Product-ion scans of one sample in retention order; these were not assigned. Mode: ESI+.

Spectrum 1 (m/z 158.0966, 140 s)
158.097 999
125.003 254
106.992 143
97.008 98
78.997 34
88.076 11
98.060 6
143.073 6
111.968 5

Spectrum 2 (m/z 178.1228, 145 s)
178.123 999
119.049 407
91.054 107
160.112 11

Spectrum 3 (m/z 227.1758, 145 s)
227.176 999
209.165 217
96.081 196
114.091 138
113.107 38
79.055 17
115.076 9
97.065 7

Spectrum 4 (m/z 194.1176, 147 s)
194.118 999
135.044 485
107.049 34
176.107 18
170.974 16
124.051 13

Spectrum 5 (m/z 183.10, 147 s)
183.099 999
113.964 530
131.974 162
141.959 123
159.969 95
97.969 37
165.090 35
90.948 29
95.049 16
95.086 16

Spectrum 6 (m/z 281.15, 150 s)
281.150 999
263.139 192
245.130 85
124.076 45
264.124 36
147.092 35
263.103 30
219.149 30
136.062 28
162.040 18

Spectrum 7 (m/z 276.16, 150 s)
276.160 999
258.150 32
212.144 9
258.125 9
216.140 8
230.118 7
217.097 6
144.082 6
85.029 5

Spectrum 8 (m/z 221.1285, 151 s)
221.129 999
203.118 324
175.123 136
174.985 66
193.133 58
146.084 38
90.977 34
204.088 30
89.060 14
177.102 13

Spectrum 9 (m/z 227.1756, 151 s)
227.176 999
209.165 238
96.081 201
114.091 143
113.107 38
79.054 19
115.075 10
97.065 6

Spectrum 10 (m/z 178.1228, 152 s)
178.123 999
119.049 417
91.054 131
88.022 11

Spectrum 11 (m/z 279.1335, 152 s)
279.134 999
261.123 153
149.024 55
261.086 36
235.144 28
261.159 28
247.107 15
233.130 15
205.098 14
262.108 13

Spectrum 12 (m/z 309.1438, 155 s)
309.144 999
291.133 304
273.123 81
263.139 70
291.097 67
147.092 58
292.120 56
247.144 52
157.102 39
291.166 33

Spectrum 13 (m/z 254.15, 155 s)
170.093 999
110.071 904
254.150 718
194.129 245
222.124 109
153.066 82
209.141 81
236.139 64
89.060 58
133.086 52

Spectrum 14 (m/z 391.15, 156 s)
391.148 999
149.024 932
224.067 683
242.077 668
196.072 303
154.050 176
373.137 135
181.049 135
272.087 130
167.034 97

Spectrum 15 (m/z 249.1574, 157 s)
249.159 999
231.113 208
136.073 128
220.137 85
110.097 64
231.149 43
161.096 35
231.076 30
203.082 30
203.119 17

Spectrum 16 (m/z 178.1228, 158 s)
178.123 999
119.049 429
91.054 116
137.077 16

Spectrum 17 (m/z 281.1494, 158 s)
281.150 999
263.139 237
245.129 149
220.134 42
264.124 41
263.104 41
165.102 38
208.133 36
201.139 33
133.101 20

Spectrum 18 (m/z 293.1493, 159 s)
293.150 999
157.086 153
275.139 109
216.123 73
275.101 56
247.145 55
125.060 36
190.086 28
231.150 26
122.060 24

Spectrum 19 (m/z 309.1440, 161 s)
309.144 999
291.133 360
263.138 64
291.096 56
246.113 54
273.121 50
247.144 50
292.119 48
265.155 46
249.124 46

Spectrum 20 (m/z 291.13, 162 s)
273.159 999
255.149 775
240.126 352
226.110 321
259.115 199
273.124 135
139.058 77
245.129 53
138.055 52
227.118 50

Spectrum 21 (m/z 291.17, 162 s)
273.160 999
255.149 861
291.173 780
240.126 366
226.110 332
259.115 191
273.124 116
138.055 74
273.086 65
245.128 59

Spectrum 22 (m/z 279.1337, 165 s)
279.135 999
261.124 193
163.087 142
233.130 138
261.158 65
149.024 58
262.108 41
147.092 40
247.109 39
235.145 34

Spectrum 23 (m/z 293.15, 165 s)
293.150 999
275.139 180
247.145 81
157.086 66
275.103 60
261.123 35
216.124 34
247.106 29
231.149 22
257.129 12

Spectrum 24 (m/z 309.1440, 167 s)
309.144 999
291.134 325
263.139 86
292.115 85
86.060 79
114.055 75
273.123 57
291.096 56
264.147 55
247.144 48

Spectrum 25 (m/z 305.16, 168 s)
305.156 999
273.160 37
287.138 26
255.149 24
287.101 13
226.110 9
261.161 6
240.126 5

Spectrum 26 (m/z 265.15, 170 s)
247.108 999
221.129 713
247.144 688
229.098 455
248.092 149
219.113 146
234.076 121
248.129 110
176.107 109
192.102 98

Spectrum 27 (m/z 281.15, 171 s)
281.150 999
263.139 199
147.092 193
165.102 149
263.103 45
264.123 44
245.128 34
235.145 16
124.075 16
219.149 14

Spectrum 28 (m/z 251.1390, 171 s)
251.140 999
140.071 384
176.107 325
233.129 243
233.094 213
122.060 97
234.112 90
215.083 63
206.117 50
215.118 44

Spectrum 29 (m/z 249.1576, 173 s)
249.157 999
231.113 107
203.118 9
232.096 9
231.150 7
161.096 6

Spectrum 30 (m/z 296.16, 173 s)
296.158 999
278.150 619
279.134 164
100.076 110
251.140 51
278.176 49
136.076 40
217.135 37
234.162 32
82.065 18

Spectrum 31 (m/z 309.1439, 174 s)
309.144 999
291.133 369
292.116 107
263.139 90
273.124 86
291.096 67
190.086 66
247.146 63
246.113 56
264.122 49

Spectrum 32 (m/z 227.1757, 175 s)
100.112 999
227.176 456
209.165 320
83.086 41

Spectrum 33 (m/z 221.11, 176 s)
204.088 999
203.119 49

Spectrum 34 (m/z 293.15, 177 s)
293.150 999
206.118 182
275.139 168
247.145 71
275.102 51
261.124 31
229.097 29
249.160 23
230.119 21
231.149 21

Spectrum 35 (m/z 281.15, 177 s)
281.149 999
147.092 243
263.139 107
165.102 35
264.123 22
249.124 19
245.128 18
124.076 18
263.103 17
235.144 15

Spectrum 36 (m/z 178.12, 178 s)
178.123 999
119.049 448
91.054 126
160.076 23

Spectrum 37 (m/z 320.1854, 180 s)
320.186 999
302.145 32
303.135 24
302.178 22
303.100 18
160.043 11
221.092 10
275.139 10
288.132 8
302.110 7

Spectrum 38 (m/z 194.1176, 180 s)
194.118 999
135.044 513
150.091 50
107.049 39
176.107 26
176.070 25
170.973 14

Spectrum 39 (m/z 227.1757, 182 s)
100.112 999
227.176 550
209.165 324
83.086 40

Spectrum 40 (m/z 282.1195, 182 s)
166.073 999
282.121 74
264.120 29
264.163 27
85.076 24
237.124 22

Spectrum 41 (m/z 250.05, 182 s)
250.053 999
232.116 103
232.096 42
208.007 36
232.135 26
135.092 21
204.103 16
209.014 13
190.086 7
190.123 6

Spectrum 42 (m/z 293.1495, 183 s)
293.150 999
275.139 202
275.103 55
247.147 34
261.130 32
249.160 32
276.123 24
231.149 18
257.129 16
136.076 10

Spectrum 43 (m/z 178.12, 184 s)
178.123 999
119.049 412
91.054 111
160.076 20
85.065 17

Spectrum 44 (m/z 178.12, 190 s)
178.123 999
119.049 405
91.054 124
160.076 18

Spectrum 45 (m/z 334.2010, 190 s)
334.202 999
236.176 137
254.186 65
218.166 36
316.156 29
316.125 27
317.150 20
316.193 19
288.130 9
298.145 8

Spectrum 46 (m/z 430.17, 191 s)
377.124 999
395.137 785
331.118 660
349.129 654
395.088 615
349.091 460
359.113 430
413.145 398
367.102 328
377.084 326

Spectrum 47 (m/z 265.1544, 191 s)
265.155 999
247.144 364
247.110 82
219.151 57
229.134 37
204.139 36
162.091 36
248.129 36
220.097 34
233.092 27

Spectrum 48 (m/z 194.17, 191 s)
135.044 999
176.070 326
149.023 201
107.049 91
148.039 64
176.107 42
136.076 35
130.029 29

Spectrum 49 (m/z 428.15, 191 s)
393.117 999
411.127 548
365.122 543
347.113 520
375.107 493
375.146 423
428.147 409
329.103 389
301.106 257
329.139 255

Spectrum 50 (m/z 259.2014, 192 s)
259.202 999
100.112 677
209.165 169
242.175 109
227.175 91
114.091 86
117.139 64
111.044 56
146.118 49
210.149 49

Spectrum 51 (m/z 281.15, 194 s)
281.149 999
263.138 202
264.123 112
249.124 69
236.128 58
165.102 53
263.102 49
235.143 45
218.117 42
124.076 37

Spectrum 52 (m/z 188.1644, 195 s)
188.165 999
142.123 738
88.076 525
123.117 61
132.102 55

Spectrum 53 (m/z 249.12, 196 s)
249.124 999
231.113 407
185.107 75
231.149 62
161.096 52
221.129 46
217.097 43
204.102 41
162.092 40
189.090 38

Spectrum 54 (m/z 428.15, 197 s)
393.115 999
428.156 927
347.113 788
411.125 640
375.103 513
375.148 495
365.124 407
329.105 377
357.134 363
410.146 355

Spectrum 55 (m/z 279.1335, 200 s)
147.092 999
279.134 314
261.123 64
247.108 53
261.161 33
149.023 26
234.112 25
233.131 24

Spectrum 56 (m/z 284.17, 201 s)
117.055 999
267.144 220
89.060 172
133.086 170
161.081 50
207.123 33
87.044 22
121.086 21
131.070 20

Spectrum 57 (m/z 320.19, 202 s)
320.185 999
176.143 94
302.143 21
302.175 20
303.134 18
201.112 15
288.133 7
190.159 7
302.110 6
274.147 6

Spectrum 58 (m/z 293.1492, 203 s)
293.150 999
275.139 272
261.124 107
248.129 64
275.102 64
154.050 62
243.112 52
247.144 49
276.122 41
122.060 38

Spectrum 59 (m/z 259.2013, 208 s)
259.202 999
242.175 829
114.091 700
146.118 424
129.091 177
227.176 65
96.081 60
241.191 34
79.054 31
97.065 28

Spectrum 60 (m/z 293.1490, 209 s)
293.149 999
275.139 536
261.123 116
276.122 102
258.112 92
247.144 72
229.136 58
230.118 52
248.127 51
150.091 48

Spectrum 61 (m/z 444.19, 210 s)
409.103 999
391.094 684
409.152 597
363.104 584
391.139 529
345.131 509
373.128 486
381.113 482
363.148 435
345.097 407

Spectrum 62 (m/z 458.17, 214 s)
423.126 999
377.121 719
405.112 635
441.140 624
359.113 621
331.118 433
387.101 391
405.157 385
313.107 369
395.134 309

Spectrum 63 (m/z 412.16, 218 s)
377.121 999
395.131 791
359.114 542
331.118 519
349.130 502
359.147 462
313.107 433
394.155 431
376.143 402
394.115 351

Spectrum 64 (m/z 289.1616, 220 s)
289.160 999
271.108 120
257.128 42
243.138 11
271.136 7
157.101 6
166.098 6
243.114 5

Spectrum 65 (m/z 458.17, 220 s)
423.123 999
377.122 781
405.112 723
359.112 608
331.116 459
395.133 458
405.165 437
387.148 431
345.097 378
315.122 371

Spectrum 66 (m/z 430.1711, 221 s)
395.133 999
377.123 894
349.128 764
187.096 706
331.112 533
413.143 492
103.039 440
367.139 396
359.112 355
303.122 353

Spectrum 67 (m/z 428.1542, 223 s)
393.113 999
411.122 692
347.112 603
375.146 593
393.156 497
365.121 476
375.103 462
329.138 449
347.151 411
428.150 396

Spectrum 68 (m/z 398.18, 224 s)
363.104 999
380.134 889
398.184 882
363.148 867
345.134 810
381.112 756
381.163 687
334.131 546
299.128 537
317.139 536

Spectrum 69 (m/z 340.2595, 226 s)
322.249 999
340.259 910
209.165 546
114.091 243
227.175 235
96.081 221
113.107 109
226.191 68
228.159 21

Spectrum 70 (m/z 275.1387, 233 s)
275.139 999
257.129 299
258.112 286
214.123 90
215.107 40
161.133 37
146.060 33
110.060 32
243.115 30
148.076 30

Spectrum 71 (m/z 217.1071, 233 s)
111.044 999
129.055 342
217.107 324
115.075 248
83.049 209
143.070 175
101.060 92
97.065 87
161.081 85
123.080 55

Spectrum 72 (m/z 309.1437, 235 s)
309.143 999
246.112 766
292.118 619
218.118 457
291.132 365
274.107 174
147.117 173
277.118 156
263.139 151
201.091 98

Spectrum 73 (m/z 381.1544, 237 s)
365.121 999
319.118 811
111.044 808
347.111 734
301.107 719
229.122 563
213.091 551
273.111 543
347.151 481
365.166 445

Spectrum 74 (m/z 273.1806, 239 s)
114.091 999
241.155 223
111.044 97
224.128 85
96.081 64
115.076 47
131.118 44
206.117 43
255.112 40
143.070 36

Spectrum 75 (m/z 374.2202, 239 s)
145.068 999
95.016 466
147.047 415
189.094 318
77.006 290
321.173 217
233.120 172
339.108 118
282.096 108
339.142 106

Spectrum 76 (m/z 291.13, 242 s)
291.133 999
245.129 878
273.123 453
274.107 231
124.076 202
246.112 106
228.102 74
230.118 73
200.107 65
212.107 55

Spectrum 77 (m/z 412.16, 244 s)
377.121 999
395.131 830
377.166 584
331.117 534
349.129 519
359.149 493
359.111 488
412.155 448
394.148 417
313.143 354

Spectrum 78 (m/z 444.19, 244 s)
391.142 999
409.158 748
363.146 703
345.134 673
409.112 608
373.126 564
391.100 447
363.106 436
317.138 424
331.117 411

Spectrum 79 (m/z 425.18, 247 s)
407.132 999
361.127 724
389.119 575
343.118 503
315.122 493
227.107 456
347.114 456
379.138 443
255.103 403
213.092 400

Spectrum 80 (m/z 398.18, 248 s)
363.145 999
345.134 722
381.160 634
380.133 592
398.181 587
363.107 541
317.138 523
335.150 391
299.128 371
381.118 361

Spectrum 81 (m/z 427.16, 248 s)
345.134 999
391.141 984
409.157 979
285.112 884
373.129 863
363.148 825
392.137 799
257.117 731
317.138 687
241.123 628

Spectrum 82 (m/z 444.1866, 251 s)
409.155 999
391.140 904
345.133 713
373.128 610
409.111 608
363.144 517
331.117 497
427.165 464
363.107 442
299.127 368

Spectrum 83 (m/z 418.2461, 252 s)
147.047 999
95.016 611
145.068 603
189.094 310
77.006 300
191.073 190
365.199 169
365.125 107
235.099 105
383.133 98

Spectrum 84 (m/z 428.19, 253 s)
393.117 999
375.145 951
393.156 781
347.149 614
347.118 482
357.133 469
411.119 465
329.138 460
375.100 447
365.122 434

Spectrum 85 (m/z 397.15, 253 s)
397.145 999
379.138 745
333.134 515
361.129 483
315.122 401
287.128 311
351.148 309
319.120 288
291.129 270
255.101 249

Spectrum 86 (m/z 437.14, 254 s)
437.137 999
419.127 300
419.187 238
401.168 213
373.126 208
391.140 163
355.116 157
373.168 138
405.127 136
327.125 132

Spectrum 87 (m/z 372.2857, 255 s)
372.286 999
242.175 400
114.091 333
259.201 266
355.260 153
146.118 124
227.176 97
96.081 55
129.091 54
354.275 44

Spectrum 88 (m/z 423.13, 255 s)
423.126 999
405.163 561
387.146 336
391.148 330
405.118 274
359.153 262
341.139 234
313.143 224
345.137 207
299.127 201

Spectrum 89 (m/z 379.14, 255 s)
379.140 999
361.127 333
361.175 249
315.123 243
333.135 229
241.122 188
287.128 182
343.156 169
227.107 149
211.113 146

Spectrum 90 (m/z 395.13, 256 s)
395.133 999
377.118 345
377.171 334
331.118 331
359.151 260
331.155 258
313.140 202
303.124 188
215.106 184
257.116 180

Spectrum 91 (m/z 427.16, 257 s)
427.154 999
409.155 654
392.138 491
363.145 490
345.135 438
303.123 386
299.127 380
285.111 376
410.151 355
201.092 352

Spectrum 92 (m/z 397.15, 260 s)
397.145 999
379.138 532
333.135 484
315.122 453
361.128 412
227.107 365
273.112 340
241.122 320
301.108 314
380.134 298

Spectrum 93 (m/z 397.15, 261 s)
397.148 999
379.138 418
333.133 360
361.129 345
315.122 299
287.127 257
273.112 241
319.119 225
255.102 220
245.117 204

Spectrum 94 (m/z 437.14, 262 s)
437.134 999
419.136 270
373.127 199
419.187 182
401.166 162
391.137 154
327.124 117
405.164 117
401.123 109
173.096 103

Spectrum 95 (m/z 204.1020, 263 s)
176.107 999
204.102 968
189.078 745
161.083 90
141.091 67
137.060 57
187.097 48
106.086 43
139.982 34
144.102 30

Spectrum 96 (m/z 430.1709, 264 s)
395.130 999
349.128 805
377.118 712
377.167 536
331.117 490
367.138 447
413.139 431
395.172 421
331.154 394
289.107 387

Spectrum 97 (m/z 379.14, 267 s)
379.139 999
361.128 406
361.173 341
315.123 327
333.135 267
343.121 240
343.153 235
287.128 233
297.148 231
347.160 230

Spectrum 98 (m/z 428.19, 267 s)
393.156 999
375.145 935
393.116 827
347.150 644
329.138 591
357.133 462
347.112 453
375.105 423
301.143 409
365.121 401

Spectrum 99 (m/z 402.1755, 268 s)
367.138 999
349.128 851
321.133 685
303.122 558
339.145 378
349.166 371
385.151 331
307.117 321
335.112 313
367.102 300

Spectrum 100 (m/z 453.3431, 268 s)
453.343 999
435.333 676
209.165 385
322.248 366
114.091 315
96.081 117
226.191 113
228.159 96
113.107 67
227.175 53

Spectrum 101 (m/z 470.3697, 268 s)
453.344 999
435.333 514
322.249 247
209.165 205
114.091 152
226.192 59
228.159 56
96.081 54
340.260 36
113.107 28

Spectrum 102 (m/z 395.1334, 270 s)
395.133 999
377.167 404
359.150 351
377.118 335
331.119 305
331.153 267
349.129 261
313.143 219
285.144 209
285.112 204

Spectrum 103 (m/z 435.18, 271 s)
435.182 999
377.178 324
417.159 53
371.151 30
399.145 21
311.127 20
417.116 20
329.140 18
325.145 17
389.123 17

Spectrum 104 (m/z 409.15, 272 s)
409.149 999
391.136 366
345.135 342
327.122 251
373.128 190
285.112 186
241.122 166
225.128 161
377.126 159
317.140 154

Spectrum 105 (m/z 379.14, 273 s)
379.138 999
361.169 351
361.129 323
347.163 247
315.123 246
333.135 225
287.127 204
343.158 180
227.106 170
315.159 169

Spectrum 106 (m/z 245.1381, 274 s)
111.044 999
245.139 672
101.060 428
129.055 363
187.097 264
83.049 221
169.086 185
147.065 84
95.086 59
85.029 39

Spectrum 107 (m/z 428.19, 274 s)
393.156 999
375.145 723
393.116 664
347.150 643
329.138 539
411.174 496
347.112 494
357.133 360
411.127 357
315.122 338

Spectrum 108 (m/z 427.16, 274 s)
409.151 999
363.147 947
391.137 935
345.134 857
331.117 820
285.112 769
317.139 701
303.122 672
229.122 598
215.107 592

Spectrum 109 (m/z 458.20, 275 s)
405.159 999
423.176 967
128.071 862
423.126 785
377.164 752
359.149 656
387.147 654
377.118 613
405.116 578
345.134 539

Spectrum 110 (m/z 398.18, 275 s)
363.144 999
317.138 567
381.156 555
345.134 500
398.185 467
335.149 366
363.106 297
299.127 293
380.130 264
335.111 233

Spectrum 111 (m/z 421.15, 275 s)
421.149 999
403.134 198
357.131 136
269.117 109
403.190 107
343.119 104
385.170 104
311.127 102
385.122 98
251.107 92

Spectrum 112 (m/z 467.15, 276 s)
449.136 999
447.347 737
109.065 688
311.126 649
297.111 644
283.133 639
449.192 632
389.127 601
403.139 599
385.128 598

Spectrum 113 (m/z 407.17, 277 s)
407.171 999
389.167 306
389.115 260
343.156 196
283.133 179
375.156 176
371.152 169
255.138 153
311.128 152
297.112 151

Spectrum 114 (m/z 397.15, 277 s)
379.139 999
361.128 802
333.133 762
315.122 755
273.112 728
287.127 683
227.107 593
229.122 582
301.107 577
241.123 562

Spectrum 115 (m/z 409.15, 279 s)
409.149 999
391.137 410
345.135 356
373.124 247
363.142 227
299.128 218
331.119 205
285.112 195
327.123 192
215.106 191

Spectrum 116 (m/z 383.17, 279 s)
383.169 999
365.119 876
301.143 848
347.150 831
319.118 804
319.155 742
273.112 690
189.091 675
365.161 662
259.133 649

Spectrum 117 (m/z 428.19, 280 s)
393.156 999
375.144 911
393.116 678
347.149 653
329.138 577
411.172 511
315.122 440
301.143 389
347.113 387
365.119 370

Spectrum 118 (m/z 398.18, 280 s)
363.145 999
381.157 804
345.134 757
317.138 596
299.128 471
335.149 466
303.123 308
363.106 267
380.137 263
271.133 261

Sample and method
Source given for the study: environmental samples
Mass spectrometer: Q Exactive
Preparation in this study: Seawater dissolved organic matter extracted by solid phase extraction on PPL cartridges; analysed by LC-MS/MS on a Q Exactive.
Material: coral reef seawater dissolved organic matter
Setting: coral reef
Extract: PPL solid phase extraction
Title: Coral Reef DOM - HRAMP
